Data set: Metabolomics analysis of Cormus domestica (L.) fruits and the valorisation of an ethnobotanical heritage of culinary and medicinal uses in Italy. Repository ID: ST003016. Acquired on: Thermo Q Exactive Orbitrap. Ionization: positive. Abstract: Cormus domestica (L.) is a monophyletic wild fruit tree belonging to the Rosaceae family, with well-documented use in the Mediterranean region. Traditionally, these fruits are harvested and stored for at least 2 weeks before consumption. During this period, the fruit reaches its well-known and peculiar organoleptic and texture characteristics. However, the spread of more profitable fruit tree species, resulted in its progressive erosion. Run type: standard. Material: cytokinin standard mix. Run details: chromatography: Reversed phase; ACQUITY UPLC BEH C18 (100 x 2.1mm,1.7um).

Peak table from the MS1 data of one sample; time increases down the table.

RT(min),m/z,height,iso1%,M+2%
4.29,119.9867,4.8e5,-,-
4.30,202.1086,7.5e5,-,-
4.30,208.1695,2.7e5,-,-
4.32,192.1243,4.6e5,-,-
4.34,102.9702,2.0e6,-,-
4.34,372.1863,9.8e5,-,-
4.34,363.1624,8.8e5,-,-
4.35,344.2278,1.0e6,-,-
4.35,358.2070,6.8e5,-,-
4.36,125.9861,1.1e6,-,-
4.36,352.1615,1.1e6,16,-
4.36,127.0752,6.2e5,-,-
4.36,149.1171,3.1e5,-,-
4.36,193.0834,1.3e6,-,-
4.36,111.0804,8.1e5,-,-
4.37,171.0988,2.2e6,8,-
4.37,211.0938,7.3e5,-,-
4.37,155.0702,3.7e5,-,-
4.38,216.1593,4.2e5,-,-
4.38,148.9758,3.9e5,-,-
4.38,327.2013,3.4e5,-,-
4.38,102.9702,2.0e6,-,-
4.38,125.9861,1.1e6,-,-
4.38,349.1832,1.1e6,-,-
4.39,377.1417,1.3e6,17,-
4.39,143.0337,8.5e5,-,-
4.41,127.0752,6.1e5,-,-
4.42,256.1906,3.1e5,-,-
4.43,183.1017,8.5e5,-,-
4.43,172.1694,5.6e5,-,-
4.43,165.0911,4.1e5,-,-
4.43,234.1347,2.9e5,-,-
4.44,143.0337,8.1e5,-,-
4.46,102.9702,2.0e6,-,-
4.46,125.9861,1.2e6,-,-
4.46,168.0078,3.6e5,-,-
4.49,102.9702,2.0e6,-,-
4.50,128.1069,3.5e5,-,-
4.51,125.9861,1.2e6,-,-
4.51,217.1044,6.9e5,-,-
4.51,150.1276,6.0e5,-,-
4.51,228.1593,3.4e5,-,-
4.52,309.1245,3.2e5,-,-
4.53,205.0833,5.3e5,-,-
4.53,143.0337,8.1e5,-,-
4.53,195.0988,6.7e5,-,-
4.55,176.1432,2.8e5,-,-
4.55,127.0752,6.6e5,-,-
4.56,165.0912,4.5e5,-,-
4.57,143.0337,8.0e5,-,-
4.58,102.9702,2.0e6,-,-
4.58,167.1066,1.7e6,-,-
4.58,125.9861,1.2e6,-,-
4.59,111.0232,4.3e5,-,-
4.59,232.1906,3.5e5,-,-
4.59,121.1011,7.5e5,-,-
4.59,317.1207,2.8e5,-,-
4.60,155.0676,2.7e5,-,-
4.61,185.1173,1.6e6,12,-
4.61,223.0729,3.5e5,-,-
4.61,152.1150,3.0e5,-,-
4.62,139.1116,1.3e6,-,-
4.62,230.1749,7.7e5,-,-
4.62,148.9759,3.8e5,-,-
4.64,125.9861,1.2e6,-,-
4.64,225.0885,6.7e5,-,-
4.64,214.1799,7.1e5,-,-
4.65,271.0853,2.9e5,-,-
4.66,133.1011,5.8e5,-,-
4.67,388.2540,1.7e6,17,-
4.67,199.0939,4.0e5,-,-
4.67,421.1679,1.8e6,18,-
4.67,393.2094,1.8e6,17,-
4.67,407.1886,1.5e6,18,-
4.67,402.2333,1.3e6,19,-
4.67,153.0337,1.3e6,-,-
4.67,371.2275,5.0e5,-,-
4.67,399.1860,4.0e5,-,-
4.67,385.2067,3.0e5,-,-
4.67,416.2852,2.7e5,-,-
4.68,416.2125,1.6e6,19,-
4.68,429.1706,3.3e5,-,-
4.68,238.2011,3.9e5,-,-
4.69,143.0337,8.2e5,-,-
4.69,164.1433,2.9e5,-,-
4.70,193.1434,3.8e5,-,-
4.72,125.9861,1.2e6,-,-
4.72,165.0908,2.8e5,-,-
4.76,244.1542,3.4e5,-,-
4.76,272.1855,2.6e5,-,-
4.77,221.0782,4.0e5,-,-
4.78,243.1201,4.6e5,-,-
4.79,125.9861,1.3e6,-,-
4.82,111.0440,1.0e6,-,-
4.84,162.9915,1.4e6,-,-
4.84,171.1017,3.3e5,-,-
4.85,217.1066,5.9e5,-,-
4.86,143.0337,8.0e5,-,-
4.86,235.0939,3.0e5,-,-
4.87,155.0701,2.7e5,-,-
